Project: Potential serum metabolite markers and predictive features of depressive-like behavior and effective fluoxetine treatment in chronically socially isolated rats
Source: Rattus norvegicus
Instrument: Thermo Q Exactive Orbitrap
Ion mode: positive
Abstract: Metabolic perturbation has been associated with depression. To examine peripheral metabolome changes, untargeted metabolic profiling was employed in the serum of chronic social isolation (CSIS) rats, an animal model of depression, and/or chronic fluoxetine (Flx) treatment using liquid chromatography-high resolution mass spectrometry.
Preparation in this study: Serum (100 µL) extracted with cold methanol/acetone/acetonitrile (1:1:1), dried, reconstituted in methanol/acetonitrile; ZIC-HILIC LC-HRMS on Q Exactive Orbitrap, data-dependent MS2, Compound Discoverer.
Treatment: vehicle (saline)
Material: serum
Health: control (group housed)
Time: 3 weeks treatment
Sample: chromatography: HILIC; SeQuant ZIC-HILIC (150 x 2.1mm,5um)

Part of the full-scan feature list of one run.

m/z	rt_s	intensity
84.0572	1432	4.0e5
118.0860	1436	1.4e6
105.0422	1436	9.0e5
123.0550	1436	7.4e5
114.0660	1436	5.8e5
195.1223	1436	3.2e5
102.0547	1436	2.9e5
61.0285	1436	2.1e5
146.1649	1436	1.1e5
122.0789	1436	7.4e4
236.0831	1436	5.4e4
228.2317	1436	4.8e4
213.1593	1436	3.1e4
238.0823	1436	2.9e4
74.0964	1439	1.7e6
153.9930	1439	2.5e4
199.1800	1449	5.6e4
113.1070	1449	2.4e4
64.0159	1452	8.7e5
190.9789	1452	4.0e5
194.9747	1452	1.4e5
204.9945	1452	1.1e5
206.9914	1452	6.8e4
208.9903	1452	4.6e4
146.9892	1452	2.6e4
132.0805	1452	2.5e4
149.9522	1452	2.2e4
83.0688	1455	3.7e4
74.0964	1462	1.7e6
138.9950	1465	9.5e5
224.0111	1465	6.2e5
139.9876	1465	6.1e5
196.0164	1465	4.0e5
110.0198	1465	3.9e5
181.0140	1465	3.4e5
180.9894	1465	3.0e5
102.0548	1465	2.9e5
180.0215	1465	2.8e5
114.0911	1465	2.8e5
141.9579	1465	2.5e5
